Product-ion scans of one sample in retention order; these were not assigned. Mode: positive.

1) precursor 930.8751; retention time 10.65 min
* MZ 601.5147 INT 33
* MZ 602.5209 INT 39
* MZ 603.5266 INT 54
* MZ 605.5400 INT 25
* MZ 629.5453 INT 35
* MZ 630.5519 INT 63
* MZ 631.5580 INT 100
* MZ 632.5677 INT 49
* MZ 633.5720 INT 61
* MZ 913.8092 INT 51

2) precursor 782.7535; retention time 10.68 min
* MZ 495.4380 INT 6
* MZ 509.4497 INT 3
* MZ 509.4953 INT 59
* MZ 523.4678 INT 15
* MZ 537.5198 INT 100
* MZ 565.5492 INT 12
* MZ 765.6990 INT 1
* MZ 765.7252 INT 11
* MZ 782.7585 INT 34

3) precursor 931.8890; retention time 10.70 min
* MZ 602.5173 INT 11
* MZ 603.5307 INT 34
* MZ 604.5356 INT 54
* MZ 629.5460 INT 8
* MZ 630.5501 INT 14
* MZ 631.5620 INT 55
* MZ 632.5659 INT 100
* MZ 633.5748 INT 10
* MZ 634.5802 INT 15
* MZ 914.8165 INT 18

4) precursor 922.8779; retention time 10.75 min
* MZ 88.1130 INT 21
* MZ 577.5212 INT 2
* MZ 577.5587 INT 2
* MZ 578.5277 INT 1
* MZ 580.5401 INT 1
* MZ 606.5474 INT 2
* MZ 623.5053 INT 1
* MZ 651.5372 INT 1
* MZ 919.9299 INT 1
* MZ 922.8717 INT 100

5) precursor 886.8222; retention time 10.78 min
* MZ 537.5228 INT 6
* MZ 587.5366 INT 55
* MZ 589.5541 INT 100
* MZ 591.5674 INT 4
* MZ 599.5024 INT 10
* MZ 601.5153 INT 18
* MZ 603.5273 INT 5
* MZ 613.5530 INT 5
* MZ 869.7913 INT 36
* MZ 886.8125 INT 97

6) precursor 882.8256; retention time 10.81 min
* MZ 578.5228 INT 5
* MZ 579.5242 INT 13
* MZ 580.5283 INT 18
* MZ 581.5336 INT 18
* MZ 582.5416 INT 11
* MZ 583.5465 INT 6
* MZ 607.5599 INT 9
* MZ 608.5593 INT 15
* MZ 609.5627 INT 14
* MZ 882.8275 INT 100

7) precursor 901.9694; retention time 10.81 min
* MZ 265.2489 INT 2
* MZ 600.5167 INT 5
* MZ 601.5146 INT 49
* MZ 602.5211 INT 100
* MZ 603.5328 INT 25
* MZ 604.5394 INT 52
* MZ 605.5455 INT 3
* MZ 628.5422 INT 3
* MZ 884.7739 INT 19
* MZ 898.9219 INT 2

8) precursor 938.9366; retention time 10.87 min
* MZ 88.1138 INT 33
* MZ 563.5372 INT 18
* MZ 589.5529 INT 100
* MZ 591.5676 INT 50
* MZ 592.5731 INT 23
* MZ 593.5742 INT 24
* MZ 639.5698 INT 72
* MZ 651.5310 INT 16
* MZ 653.5447 INT 33
* MZ 921.8229 INT 93

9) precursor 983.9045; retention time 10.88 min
* MZ 599.5022 INT 25
* MZ 600.5059 INT 39
* MZ 601.5184 INT 17
* MZ 602.5213 INT 26
* MZ 683.5961 INT 24
* MZ 684.5999 INT 50
* MZ 685.6119 INT 45
* MZ 686.6153 INT 100
* MZ 688.6331 INT 7
* MZ 966.8527 INT 79

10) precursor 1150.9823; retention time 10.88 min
* MZ 573.4865 INT 7
* MZ 575.5009 INT 7
* MZ 597.4848 INT 8
* MZ 599.4996 INT 6
* MZ 851.7083 INT 15
* MZ 853.7239 INT 34
* MZ 855.7438 INT 6
* MZ 877.7228 INT 15
* MZ 879.7549 INT 6
* MZ 1150.9922 INT 100

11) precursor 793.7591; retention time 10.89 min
* MZ 495.4413 INT 9
* MZ 509.4976 INT 2
* MZ 523.4747 INT 8
* MZ 537.5217 INT 100
* MZ 550.4979 INT 3
* MZ 551.4993 INT 10
* MZ 565.5541 INT 33
* MZ 575.5132 INT 3
* MZ 576.5294 INT 5
* MZ 793.7490 INT 3

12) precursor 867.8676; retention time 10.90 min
* MZ 253.2537 INT 1
* MZ 565.5173 INT 2
* MZ 566.5212 INT 4
* MZ 579.5326 INT 67
* MZ 580.5363 INT 100
* MZ 593.5485 INT 2
* MZ 594.5501 INT 4

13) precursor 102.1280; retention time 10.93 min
* MZ 53.0072 INT 1
* MZ 57.0731 INT 1
* MZ 58.0679 INT 8
* MZ 60.0476 INT 12
* MZ 60.0846 INT 35
* MZ 72.0838 INT 1
* MZ 74.0985 INT 5
* MZ 102.1296 INT 100

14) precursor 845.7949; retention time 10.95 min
* MZ 548.4640 INT 4
* MZ 563.5363 INT 77
* MZ 565.5554 INT 29
* MZ 575.5040 INT 11
* MZ 577.5186 INT 5
* MZ 589.5537 INT 35
* MZ 591.5708 INT 25
* MZ 600.5019 INT 4
* MZ 603.5370 INT 6
* MZ 845.7886 INT 100

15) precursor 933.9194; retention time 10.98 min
* MZ 578.5214 INT 18
* MZ 603.5330 INT 28
* MZ 604.5364 INT 45
* MZ 605.5479 INT 49
* MZ 606.5506 INT 73
* MZ 631.5636 INT 46
* MZ 632.5663 INT 75
* MZ 633.5788 INT 67
* MZ 634.5814 INT 100
* MZ 660.5980 INT 25

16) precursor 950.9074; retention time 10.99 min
* MZ 88.1136 INT 22
* MZ 605.5458 INT 2
* MZ 605.5915 INT 1
* MZ 606.5466 INT 2
* MZ 827.8314 INT 1
* MZ 890.8224 INT 1
* MZ 950.9048 INT 100

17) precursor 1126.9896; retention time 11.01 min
* MZ 573.4816 INT 10
* MZ 575.5011 INT 14
* MZ 597.4852 INT 7
* MZ 599.5023 INT 7
* MZ 601.5165 INT 8
* MZ 827.7112 INT 15
* MZ 829.7167 INT 6
* MZ 853.7190 INT 55
* MZ 855.7401 INT 16
* MZ 1126.9868 INT 100

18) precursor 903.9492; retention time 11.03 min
* MZ 265.2528 INT 1
* MZ 576.5009 INT 1
* MZ 601.5161 INT 6
* MZ 602.5209 INT 14
* MZ 603.5320 INT 51
* MZ 604.5366 INT 100
* MZ 605.5461 INT 8
* MZ 606.5511 INT 14
* MZ 630.5492 INT 2
* MZ 886.7899 INT 8

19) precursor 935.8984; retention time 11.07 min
* MZ 604.5358 INT 30
* MZ 605.5402 INT 77
* MZ 606.5466 INT 77
* MZ 633.5756 INT 57
* MZ 634.5810 INT 97
* MZ 635.5894 INT 87
* MZ 636.5937 INT 100
* MZ 637.6033 INT 29
* MZ 638.6063 INT 24
* MZ 662.6099 INT 28

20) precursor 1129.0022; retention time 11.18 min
* MZ 573.4870 INT 15
* MZ 575.5010 INT 13
* MZ 577.5152 INT 19
* MZ 599.5009 INT 14
* MZ 601.5149 INT 8
* MZ 603.5334 INT 7
* MZ 829.7252 INT 10
* MZ 837.7320 INT 5
* MZ 855.7410 INT 55
* MZ 1129.0065 INT 100

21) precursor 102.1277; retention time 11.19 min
* MZ 57.0743 INT 1
* MZ 58.0680 INT 6
* MZ 59.8995 INT 1
* MZ 60.0479 INT 19
* MZ 60.0845 INT 38
* MZ 72.0826 INT 2
* MZ 74.0991 INT 4
* MZ 102.1295 INT 100

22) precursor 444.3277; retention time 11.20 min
* MZ 73.0356 INT 9
* MZ 89.0611 INT 6
* MZ 121.0700 INT 10
* MZ 209.1188 INT 9
* MZ 271.1512 INT 8
* MZ 277.2195 INT 16
* MZ 315.1651 INT 11
* MZ 315.1826 INT 31
* MZ 427.3018 INT 86
* MZ 444.3306 INT 100

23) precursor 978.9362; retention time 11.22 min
* MZ 88.1140 INT 17
* MZ 606.5414 INT 1
* MZ 633.6087 INT 1
* MZ 676.6274 INT 1
* MZ 678.6429 INT 1
* MZ 696.5889 INT 1
* MZ 698.6159 INT 1
* MZ 975.7709 INT 1
* MZ 978.9354 INT 100

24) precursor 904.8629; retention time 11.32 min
* MZ 575.5024 INT 3
* MZ 577.5178 INT 7
* MZ 602.5197 INT 3
* MZ 603.5320 INT 62
* MZ 604.5317 INT 26
* MZ 605.5456 INT 100
* MZ 607.5638 INT 11
* MZ 631.5667 INT 9
* MZ 633.6168 INT 3
* MZ 887.7994 INT 5

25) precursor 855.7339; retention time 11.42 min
* MZ 552.5038 INT 5
* MZ 553.5016 INT 5
* MZ 580.5349 INT 5
* MZ 581.5352 INT 9
* MZ 582.5429 INT 6
* MZ 599.5062 INT 8
* MZ 780.7495 INT 5
* MZ 781.7582 INT 24
* MZ 782.7604 INT 48
* MZ 855.7380 INT 100

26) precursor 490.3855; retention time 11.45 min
* MZ 88.1170 INT 8
* MZ 100.1130 INT 53
* MZ 149.0282 INT 9
* MZ 299.2593 INT 12
* MZ 490.3834 INT 100

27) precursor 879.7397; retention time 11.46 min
* MZ 575.5063 INT 4
* MZ 577.5170 INT 29
* MZ 578.5209 INT 57
* MZ 579.5331 INT 33
* MZ 580.5342 INT 48
* MZ 597.4833 INT 4
* MZ 604.5414 INT 4
* MZ 605.5478 INT 32
* MZ 606.5513 INT 65
* MZ 879.7400 INT 100

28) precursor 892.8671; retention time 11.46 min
* MZ 262.2547 INT 10
* MZ 563.5368 INT 9
* MZ 591.5346 INT 27
* MZ 591.5668 INT 25
* MZ 593.5787 INT 100
* MZ 605.5448 INT 27
* MZ 619.5994 INT 60
* MZ 621.6149 INT 41
* MZ 647.6324 INT 24
* MZ 875.8337 INT 15

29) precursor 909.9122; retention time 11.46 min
* MZ 102.1289 INT 1
* MZ 580.5407 INT 2
* MZ 606.5546 INT 1
* MZ 607.5646 INT 8
* MZ 608.5671 INT 15
* MZ 625.5175 INT 1
* MZ 635.5977 INT 1
* MZ 636.5957 INT 3
* MZ 836.8215 INT 2
* MZ 909.9014 INT 100

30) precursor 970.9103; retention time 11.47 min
* MZ 600.4988 INT 3
* MZ 601.5146 INT 19
* MZ 603.5326 INT 7
* MZ 671.6331 INT 100
* MZ 673.6462 INT 88
* MZ 697.6650 INT 3
* MZ 699.6561 INT 7
* MZ 699.6842 INT 3
* MZ 953.8873 INT 29
* MZ 967.7738 INT 4

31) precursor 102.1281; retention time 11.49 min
* MZ 57.0714 INT 1
* MZ 58.0681 INT 6
* MZ 59.9005 INT 1
* MZ 60.0473 INT 26
* MZ 60.0844 INT 40
* MZ 72.0822 INT 1
* MZ 74.0986 INT 6
* MZ 102.1294 INT 100

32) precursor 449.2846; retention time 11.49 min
* MZ 59.0673 INT 3
* MZ 371.9631 INT 2
* MZ 449.2873 INT 100

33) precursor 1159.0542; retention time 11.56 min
* MZ 575.5049 INT 7
* MZ 577.5204 INT 10
* MZ 579.5287 INT 4
* MZ 601.5204 INT 25
* MZ 603.5314 INT 13
* MZ 605.5509 INT 15
* MZ 631.5597 INT 4
* MZ 857.7518 INT 9
* MZ 885.7900 INT 17
* MZ 1159.0492 INT 100

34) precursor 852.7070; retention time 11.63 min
* MZ 239.2350 INT 1
* MZ 551.5007 INT 58
* MZ 552.5023 INT 1
* MZ 578.5198 INT 2
* MZ 579.5321 INT 100
* MZ 607.5631 INT 4
* MZ 852.7061 INT 6

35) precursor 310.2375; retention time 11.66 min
* MZ 88.1150 INT 97
* MZ 102.1277 INT 20
* MZ 117.0201 INT 33
* MZ 167.0788 INT 20
* MZ 181.0868 INT 73
* MZ 237.1082 INT 29
* MZ 249.9916 INT 22
* MZ 293.1206 INT 24
* MZ 293.1620 INT 20
* MZ 310.2407 INT 100

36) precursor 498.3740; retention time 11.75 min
* MZ 88.1137 INT 100
* MZ 301.1446 INT 38
* MZ 316.9141 INT 13
* MZ 344.9491 INT 14
* MZ 372.9627 INT 49
* MZ 372.9733 INT 79
* MZ 385.0104 INT 29
* MZ 413.2598 INT 40
* MZ 413.2766 INT 18
* MZ 463.1324 INT 21

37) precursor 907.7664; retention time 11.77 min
* MZ 577.5121 INT 1
* MZ 578.5221 INT 2
* MZ 605.5481 INT 11
* MZ 606.5535 INT 20
* MZ 607.5636 INT 7
* MZ 608.5669 INT 10
* MZ 625.5128 INT 2
* MZ 633.5885 INT 1
* MZ 634.5850 INT 3
* MZ 907.7714 INT 100

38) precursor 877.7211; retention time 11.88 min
* MZ 575.4995 INT 5
* MZ 576.5018 INT 8
* MZ 577.5159 INT 63
* MZ 578.5201 INT 100
* MZ 579.5266 INT 5
* MZ 580.5327 INT 6
* MZ 603.5308 INT 36
* MZ 604.5372 INT 66
* MZ 860.7685 INT 4
* MZ 877.7169 INT 71

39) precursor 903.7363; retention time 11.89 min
* MZ 265.2518 INT 1
* MZ 601.5190 INT 6
* MZ 602.5229 INT 10
* MZ 603.5328 INT 50
* MZ 604.5349 INT 100
* MZ 605.5460 INT 8
* MZ 606.5520 INT 10
* MZ 630.5466 INT 2
* MZ 886.7946 INT 7
* MZ 903.7278 INT 40

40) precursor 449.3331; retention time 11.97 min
* MZ 59.0624 INT 32
* MZ 88.1138 INT 4
* MZ 241.0548 INT 4
* MZ 344.9680 INT 5
* MZ 345.0799 INT 6
* MZ 370.9877 INT 3
* MZ 379.9305 INT 3
* MZ 387.0706 INT 3
* MZ 389.1163 INT 3
* MZ 449.3392 INT 100

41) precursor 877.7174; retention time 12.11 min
* MZ 575.5043 INT 7
* MZ 576.5048 INT 8
* MZ 577.5154 INT 63
* MZ 578.5199 INT 100
* MZ 579.5271 INT 5
* MZ 580.5291 INT 4
* MZ 603.5303 INT 36
* MZ 604.5342 INT 68
* MZ 860.7720 INT 3
* MZ 877.7119 INT 86

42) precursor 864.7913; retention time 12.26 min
* MZ 563.4961 INT 5
* MZ 564.5028 INT 3
* MZ 565.5198 INT 16
* MZ 577.5167 INT 11
* MZ 579.5245 INT 3
* MZ 580.5308 INT 1
* MZ 590.5202 INT 1
* MZ 591.5336 INT 15
* MZ 605.5432 INT 3
* MZ 864.7902 INT 100

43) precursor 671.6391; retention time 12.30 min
* MZ 88.1132 INT 1
* MZ 123.1167 INT 1
* MZ 589.4833 INT 1
* MZ 635.0977 INT 3
* MZ 671.6428 INT 100

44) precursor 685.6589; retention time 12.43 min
* MZ 123.1151 INT 2
* MZ 439.3768 INT 1
* MZ 440.3787 INT 1
* MZ 468.4118 INT 5
* MZ 649.1093 INT 2
* MZ 685.6568 INT 100

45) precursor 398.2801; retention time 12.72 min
* MZ 88.1130 INT 100
* MZ 102.1268 INT 28
* MZ 256.9645 INT 15
* MZ 260.9449 INT 22
* MZ 269.0353 INT 26
* MZ 269.1048 INT 66
* MZ 293.8927 INT 16
* MZ 316.1854 INT 35
* MZ 338.9720 INT 46
* MZ 354.0162 INT 13

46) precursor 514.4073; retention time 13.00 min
* MZ 88.1137 INT 30
* MZ 227.1234 INT 3
* MZ 328.2033 INT 5
* MZ 413.2693 INT 31
* MZ 432.2246 INT 4
* MZ 454.1128 INT 6
* MZ 458.2609 INT 5
* MZ 470.1477 INT 6
* MZ 479.4401 INT 4
* MZ 514.4031 INT 100

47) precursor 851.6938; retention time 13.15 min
* MZ 549.4785 INT 7
* MZ 550.4894 INT 10
* MZ 551.5010 INT 33
* MZ 552.5050 INT 47
* MZ 576.5131 INT 5
* MZ 577.5164 INT 55
* MZ 578.5209 INT 100
* MZ 579.5219 INT 4
* MZ 606.5426 INT 6
* MZ 816.6513 INT 6

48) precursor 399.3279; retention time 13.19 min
* MZ 88.1120 INT 12
* MZ 199.0721 INT 10
* MZ 256.9659 INT 41
* MZ 269.1069 INT 5
* MZ 299.1605 INT 14
* MZ 312.1923 INT 4
* MZ 317.2049 INT 5
* MZ 338.9672 INT 100
* MZ 339.1589 INT 12
* MZ 381.3129 INT 7

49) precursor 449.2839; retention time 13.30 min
* MZ 59.0627 INT 15
* MZ 326.8892 INT 1
* MZ 345.0107 INT 2
* MZ 386.9896 INT 2
* MZ 388.9286 INT 1
* MZ 388.9594 INT 6
* MZ 389.0010 INT 2
* MZ 430.9192 INT 1
* MZ 430.9881 INT 2
* MZ 449.2875 INT 100

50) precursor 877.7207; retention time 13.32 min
* MZ 575.4996 INT 5
* MZ 576.5037 INT 10
* MZ 577.5164 INT 63
* MZ 578.5210 INT 100
* MZ 579.5282 INT 6
* MZ 580.5385 INT 5
* MZ 603.5322 INT 36
* MZ 604.5366 INT 68
* MZ 606.5555 INT 3
* MZ 860.7661 INT 4

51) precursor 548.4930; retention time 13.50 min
* MZ 88.1139 INT 10
* MZ 102.1289 INT 9
* MZ 107.0491 INT 17
* MZ 149.0603 INT 24
* MZ 167.0704 INT 11
* MZ 419.3501 INT 59
* MZ 475.4149 INT 65
* MZ 489.2526 INT 15
* MZ 531.4755 INT 7
* MZ 548.5008 INT 100

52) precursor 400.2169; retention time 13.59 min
* MZ 88.1130 INT 28
* MZ 121.0664 INT 4
* MZ 133.0870 INT 5
* MZ 165.0877 INT 5
* MZ 271.1544 INT 56
* MZ 327.2012 INT 16
* MZ 339.9677 INT 11
* MZ 355.1998 INT 10
* MZ 383.2782 INT 84
* MZ 400.2183 INT 100

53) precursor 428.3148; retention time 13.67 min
* MZ 88.1136 INT 30
* MZ 102.1280 INT 53
* MZ 121.0674 INT 13
* MZ 165.0903 INT 14
* MZ 209.1157 INT 6
* MZ 271.1542 INT 100
* MZ 277.2195 INT 7
* MZ 299.1487 INT 50
* MZ 383.2823 INT 13
* MZ 411.2673 INT 11

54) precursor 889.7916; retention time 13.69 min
* MZ 589.5332 INT 5
* MZ 590.5270 INT 14
* MZ 591.5195 INT 5
* MZ 592.5355 INT 11
* MZ 592.5710 INT 4
* MZ 601.5164 INT 7
* MZ 602.5116 INT 9
* MZ 604.5349 INT 2
* MZ 616.5466 INT 2
* MZ 889.7929 INT 100

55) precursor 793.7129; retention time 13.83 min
* MZ 403.2067 INT 3
* MZ 493.4194 INT 5
* MZ 494.3997 INT 16
* MZ 495.4437 INT 5
* MZ 496.4376 INT 16
* MZ 520.4428 INT 7
* MZ 576.4949 INT 4
* MZ 608.5636 INT 33
* MZ 706.5023 INT 6
* MZ 793.7021 INT 100

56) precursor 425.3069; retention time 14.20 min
* MZ 88.1132 INT 12
* MZ 102.1295 INT 5
* MZ 244.9158 INT 27
* MZ 264.9518 INT 16
* MZ 304.9668 INT 26
* MZ 338.2087 INT 14
* MZ 364.9708 INT 14
* MZ 364.9899 INT 29
* MZ 365.1066 INT 100
* MZ 425.3098 INT 59

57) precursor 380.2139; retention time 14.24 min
* MZ 88.1139 INT 15
* MZ 102.1285 INT 84
* MZ 195.1195 INT 3
* MZ 216.8902 INT 5
* MZ 259.9399 INT 44
* MZ 279.0920 INT 65
* MZ 301.8785 INT 25
* MZ 319.8832 INT 19
* MZ 319.9937 INT 18
* MZ 380.2188 INT 100

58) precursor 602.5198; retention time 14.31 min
* MZ 88.1136 INT 40
* MZ 212.1181 INT 11
* MZ 284.9744 INT 3
* MZ 416.2615 INT 6
* MZ 417.2574 INT 2
* MZ 525.2134 INT 2
* MZ 537.2579 INT 2
* MZ 537.2742 INT 3
* MZ 542.2503 INT 2
* MZ 602.5161 INT 100

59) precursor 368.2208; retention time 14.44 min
* MZ 73.0298 INT 2
* MZ 88.1133 INT 46
* MZ 102.1285 INT 21
* MZ 238.9724 INT 26
* MZ 247.8969 INT 8
* MZ 281.1014 INT 12
* MZ 307.9430 INT 28
* MZ 323.9495 INT 19
* MZ 368.2217 INT 100

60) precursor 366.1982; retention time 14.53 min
* MZ 88.1130 INT 36
* MZ 102.1296 INT 2
* MZ 201.0467 INT 11
* MZ 203.0510 INT 3
* MZ 204.0529 INT 2
* MZ 220.9715 INT 2
* MZ 223.1068 INT 2
* MZ 279.0920 INT 100
* MZ 296.9225 INT 3
* MZ 366.1978 INT 36

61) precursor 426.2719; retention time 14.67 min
* MZ 88.1146 INT 52
* MZ 100.1126 INT 17
* MZ 220.9159 INT 10
* MZ 336.8570 INT 29
* MZ 336.8762 INT 10
* MZ 354.8688 INT 16
* MZ 365.9601 INT 16
* MZ 366.0965 INT 12
* MZ 372.8822 INT 10
* MZ 426.2706 INT 100

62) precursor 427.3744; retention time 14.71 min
* MZ 88.1120 INT 68
* MZ 89.1146 INT 30
* MZ 185.1168 INT 52
* MZ 262.9776 INT 100
* MZ 315.1717 INT 48
* MZ 323.0291 INT 56
* MZ 344.9840 INT 44
* MZ 345.2098 INT 46
* MZ 367.0219 INT 67
* MZ 367.1261 INT 30

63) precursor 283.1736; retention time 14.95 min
* MZ 102.9690 INT 100
* MZ 114.9623 INT 70
* MZ 162.0047 INT 23
* MZ 162.9889 INT 59
* MZ 163.0265 INT 98
* MZ 171.0215 INT 30
* MZ 223.0483 INT 26
* MZ 223.0819 INT 15
* MZ 223.1004 INT 36
* MZ 227.0876 INT 23

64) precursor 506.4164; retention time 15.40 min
* MZ 88.1138 INT 42
* MZ 102.1292 INT 7
* MZ 116.1450 INT 100
* MZ 471.2217 INT 4
* MZ 506.4197 INT 82

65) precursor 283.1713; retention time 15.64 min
* MZ 88.1154 INT 9
* MZ 102.9682 INT 86
* MZ 114.9611 INT 39
* MZ 162.9879 INT 48
* MZ 163.0274 INT 64
* MZ 171.0235 INT 13
* MZ 182.0804 INT 11
* MZ 223.0435 INT 33
* MZ 223.0812 INT 21
* MZ 283.1688 INT 100

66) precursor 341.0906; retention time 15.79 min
* MZ 84.0838 INT 1
* MZ 88.1127 INT 2
* MZ 211.1015 INT 3
* MZ 229.0402 INT 2
* MZ 280.9309 INT 3
* MZ 341.0955 INT 100

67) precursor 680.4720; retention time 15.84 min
* MZ 439.2081 INT 8
* MZ 495.2623 INT 21
* MZ 551.3226 INT 21
* MZ 551.3444 INT 3
* MZ 551.3560 INT 1
* MZ 607.3915 INT 20
* MZ 663.4541 INT 100
* MZ 680.4756 INT 29

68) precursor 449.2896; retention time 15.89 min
* MZ 59.0632 INT 13
* MZ 268.9969 INT 1
* MZ 299.0137 INT 1
* MZ 300.9608 INT 2
* MZ 344.9043 INT 7
* MZ 344.9975 INT 2
* MZ 361.0283 INT 3
* MZ 379.9225 INT 2
* MZ 404.9919 INT 1
* MZ 449.2867 INT 100

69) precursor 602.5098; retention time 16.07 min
* MZ 88.1125 INT 31
* MZ 102.1297 INT 1
* MZ 133.0867 INT 1
* MZ 212.1167 INT 10
* MZ 413.2627 INT 2
* MZ 417.2684 INT 3
* MZ 482.2202 INT 1
* MZ 525.2211 INT 4
* MZ 555.2761 INT 1
* MZ 602.5172 INT 100

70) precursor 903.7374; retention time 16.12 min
* MZ 601.5139 INT 3
* MZ 602.5200 INT 7
* MZ 603.5339 INT 29
* MZ 604.5365 INT 47
* MZ 605.5460 INT 4
* MZ 606.5517 INT 5
* MZ 621.4888 INT 1
* MZ 623.5013 INT 1
* MZ 886.7904 INT 4
* MZ 903.7413 INT 100

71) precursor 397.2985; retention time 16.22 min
* MZ 59.0621 INT 15
* MZ 88.1146 INT 30
* MZ 128.9523 INT 15
* MZ 216.9546 INT 19
* MZ 232.9595 INT 38
* MZ 258.9345 INT 25
* MZ 276.9363 INT 16
* MZ 276.9514 INT 69
* MZ 336.9662 INT 100
* MZ 337.1002 INT 16

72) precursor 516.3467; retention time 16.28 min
* MZ 88.1128 INT 3
* MZ 89.0632 INT 1
* MZ 102.1313 INT 1
* MZ 165.0938 INT 1
* MZ 177.1108 INT 1
* MZ 209.1160 INT 1
* MZ 277.2238 INT 5
* MZ 359.2057 INT 8
* MZ 471.3246 INT 5
* MZ 516.3495 INT 100

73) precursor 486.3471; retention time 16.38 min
* MZ 88.1135 INT 100
* MZ 269.1086 INT 30
* MZ 354.0844 INT 26
* MZ 357.1514 INT 40
* MZ 401.1917 INT 24
* MZ 426.0045 INT 57
* MZ 426.0600 INT 60
* MZ 426.0881 INT 57
* MZ 442.0681 INT 19
* MZ 442.2449 INT 26

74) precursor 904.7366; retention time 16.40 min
* MZ 577.5179 INT 6
* MZ 602.5253 INT 3
* MZ 603.5311 INT 30
* MZ 604.5356 INT 18
* MZ 605.5468 INT 50
* MZ 606.5494 INT 3
* MZ 607.5605 INT 5
* MZ 627.5485 INT 3
* MZ 887.7969 INT 3
* MZ 904.7421 INT 100

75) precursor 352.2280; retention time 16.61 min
* MZ 88.1161 INT 100
* MZ 113.0680 INT 53
* MZ 225.1264 INT 50
* MZ 231.9570 INT 32
* MZ 248.0027 INT 67
* MZ 274.9265 INT 31
* MZ 288.8930 INT 32
* MZ 291.9204 INT 40
* MZ 291.9275 INT 36
* MZ 291.9815 INT 49

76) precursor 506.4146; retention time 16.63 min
* MZ 88.1133 INT 46
* MZ 102.1302 INT 11
* MZ 116.1426 INT 100
* MZ 321.1362 INT 12
* MZ 401.9570 INT 10
* MZ 402.9269 INT 13
* MZ 446.1204 INT 14
* MZ 471.2170 INT 14
* MZ 471.2292 INT 18
* MZ 506.4133 INT 88

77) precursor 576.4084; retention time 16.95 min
* MZ 102.1292 INT 4
* MZ 133.0856 INT 5
* MZ 414.2761 INT 4
* MZ 472.1153 INT 4
* MZ 493.2920 INT 3
* MZ 516.1431 INT 3
* MZ 516.1868 INT 9
* MZ 541.2800 INT 3
* MZ 559.3778 INT 21
* MZ 576.4138 INT 100

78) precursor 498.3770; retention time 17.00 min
* MZ 88.1130 INT 34
* MZ 102.1280 INT 1
* MZ 344.9416 INT 2
* MZ 372.9709 INT 34
* MZ 413.2627 INT 53
* MZ 463.1055 INT 2
* MZ 481.3758 INT 1
* MZ 498.3788 INT 100

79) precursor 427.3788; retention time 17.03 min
* MZ 88.1128 INT 64
* MZ 101.1172 INT 20
* MZ 185.1151 INT 79
* MZ 262.9766 INT 44
* MZ 315.1830 INT 24
* MZ 323.0280 INT 100
* MZ 344.9835 INT 91
* MZ 367.0968 INT 26
* MZ 367.1489 INT 47
* MZ 383.1174 INT 74

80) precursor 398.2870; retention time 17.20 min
* MZ 73.0303 INT 16
* MZ 88.1132 INT 100
* MZ 102.1290 INT 12
* MZ 256.9637 INT 11
* MZ 269.0369 INT 18
* MZ 269.1020 INT 43
* MZ 337.9665 INT 45
* MZ 338.1348 INT 10
* MZ 338.9742 INT 36
* MZ 381.2374 INT 16

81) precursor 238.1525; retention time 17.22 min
* MZ 73.0370 INT 13
* MZ 84.0853 INT 14
* MZ 88.1135 INT 100
* MZ 154.0955 INT 20
* MZ 160.0378 INT 13
* MZ 175.0974 INT 31
* MZ 196.1114 INT 7
* MZ 196.1440 INT 74

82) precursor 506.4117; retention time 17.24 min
* MZ 88.1146 INT 37
* MZ 102.1261 INT 11
* MZ 116.1055 INT 4
* MZ 116.1442 INT 100
* MZ 144.9291 INT 10
* MZ 265.8902 INT 5
* MZ 341.9849 INT 13

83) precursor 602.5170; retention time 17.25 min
* MZ 88.1131 INT 100
* MZ 212.1183 INT 18
* MZ 416.2705 INT 14
* MZ 417.2551 INT 35
* MZ 482.1624 INT 19
* MZ 482.2073 INT 15
* MZ 525.2288 INT 58
* MZ 537.2514 INT 31
* MZ 542.3293 INT 72
* MZ 566.2263 INT 21

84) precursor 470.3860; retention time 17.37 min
* MZ 88.1128 INT 27
* MZ 102.1310 INT 1
* MZ 470.3835 INT 100

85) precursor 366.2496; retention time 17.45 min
* MZ 88.1132 INT 47
* MZ 100.1120 INT 3
* MZ 102.1284 INT 3
* MZ 201.0464 INT 15
* MZ 223.1066 INT 3
* MZ 279.0932 INT 100
* MZ 296.9195 INT 2
* MZ 305.9504 INT 2
* MZ 347.9487 INT 2
* MZ 366.2526 INT 20

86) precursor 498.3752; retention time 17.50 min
* MZ 88.1132 INT 30
* MZ 263.0492 INT 6
* MZ 316.9087 INT 12
* MZ 344.9398 INT 15
* MZ 372.9749 INT 33
* MZ 403.0173 INT 6
* MZ 413.2649 INT 64
* MZ 480.1321 INT 8
* MZ 481.3753 INT 6
* MZ 498.3782 INT 100

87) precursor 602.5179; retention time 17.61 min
* MZ 88.1136 INT 36
* MZ 133.0827 INT 2
* MZ 212.1181 INT 6
* MZ 413.2622 INT 2
* MZ 417.2556 INT 8
* MZ 525.2214 INT 3
* MZ 585.4391 INT 2
* MZ 602.5166 INT 100

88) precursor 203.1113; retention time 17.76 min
* MZ 82.9989 INT 61
* MZ 101.0093 INT 38
* MZ 101.9515 INT 8
* MZ 143.0198 INT 20
* MZ 143.0554 INT 100
* MZ 161.0628 INT 3
* MZ 161.9710 INT 7
* MZ 203.1118 INT 55

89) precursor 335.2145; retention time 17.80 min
* MZ 88.1124 INT 100
* MZ 149.0260 INT 57
* MZ 164.9204 INT 46
* MZ 214.9583 INT 32
* MZ 249.8947 INT 40
* MZ 256.9616 INT 61
* MZ 274.8990 INT 66
* MZ 274.9387 INT 48
* MZ 293.1635 INT 49
* MZ 317.1228 INT 39

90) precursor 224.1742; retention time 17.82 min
* MZ 121.0649 INT 17
* MZ 123.0554 INT 100
* MZ 182.0899 INT 81
* MZ 182.1071 INT 41

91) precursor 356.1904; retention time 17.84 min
* MZ 73.0303 INT 13
* MZ 89.0588 INT 6
* MZ 121.0670 INT 6
* MZ 133.0838 INT 9
* MZ 165.0898 INT 8
* MZ 227.1283 INT 40
* MZ 260.9310 INT 4
* MZ 283.1736 INT 25
* MZ 311.1721 INT 18
* MZ 356.1929 INT 100

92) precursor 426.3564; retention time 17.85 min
* MZ 88.1138 INT 24
* MZ 100.1136 INT 12
* MZ 102.1311 INT 2
* MZ 288.9279 INT 24
* MZ 343.1285 INT 9
* MZ 392.0765 INT 18
* MZ 426.3625 INT 100

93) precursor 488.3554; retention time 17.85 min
* MZ 57.0705 INT 1
* MZ 133.0889 INT 5
* MZ 147.0737 INT 6
* MZ 165.0891 INT 7
* MZ 359.2055 INT 22
* MZ 471.3279 INT 64
* MZ 488.3540 INT 100

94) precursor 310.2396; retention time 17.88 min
* MZ 84.0794 INT 27
* MZ 88.1126 INT 77
* MZ 117.0174 INT 41
* MZ 125.0354 INT 24
* MZ 181.0842 INT 91
* MZ 227.1743 INT 32
* MZ 249.9725 INT 20
* MZ 293.1197 INT 24
* MZ 293.1710 INT 100
* MZ 293.1902 INT 22

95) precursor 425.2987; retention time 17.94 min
* MZ 172.9817 INT 93
* MZ 215.0267 INT 46
* MZ 216.9575 INT 43
* MZ 258.9828 INT 25
* MZ 260.9405 INT 33
* MZ 260.9980 INT 33
* MZ 319.0944 INT 28
* MZ 321.0170 INT 72
* MZ 364.9806 INT 62
* MZ 425.2935 INT 100

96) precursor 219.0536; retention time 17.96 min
* MZ 54.9899 INT 14
* MZ 98.9755 INT 100
* MZ 158.9864 INT 3
* MZ 158.9994 INT 17
* MZ 159.0336 INT 57

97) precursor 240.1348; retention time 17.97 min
* MZ 85.0459 INT 27
* MZ 89.0572 INT 10
* MZ 102.1032 INT 8
* MZ 127.0848 INT 34
* MZ 133.0789 INT 10
* MZ 195.1216 INT 100
* MZ 198.1340 INT 20
* MZ 205.1153 INT 24
* MZ 223.1192 INT 67
* MZ 240.1351 INT 81

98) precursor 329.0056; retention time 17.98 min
* MZ 98.9843 INT 100
* MZ 174.9916 INT 46
* MZ 176.9883 INT 7
* MZ 176.9996 INT 3
* MZ 251.0003 INT 51
* MZ 252.9939 INT 79
* MZ 284.1837 INT 32
* MZ 329.0035 INT 79

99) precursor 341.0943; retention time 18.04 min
* MZ 158.9040 INT 17
* MZ 214.9525 INT 13
* MZ 218.9608 INT 18
* MZ 220.9429 INT 14
* MZ 228.0876 INT 12
* MZ 236.9353 INT 16
* MZ 254.8557 INT 22
* MZ 296.8671 INT 26
* MZ 296.9503 INT 28
* MZ 341.0946 INT 100

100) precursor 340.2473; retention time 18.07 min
* MZ 73.0324 INT 6
* MZ 88.1134 INT 3
* MZ 98.9827 INT 14
* MZ 159.9930 INT 14
* MZ 175.9356 INT 14
* MZ 211.0972 INT 100
* MZ 217.9804 INT 12
* MZ 220.0640 INT 8
* MZ 279.9289 INT 9
* MZ 323.1727 INT 44

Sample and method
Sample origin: Homo sapiens
Sample: treatment: one hour after acute exercise; method: QTOF positive mode; material: subcutaneous adipose tissue
Data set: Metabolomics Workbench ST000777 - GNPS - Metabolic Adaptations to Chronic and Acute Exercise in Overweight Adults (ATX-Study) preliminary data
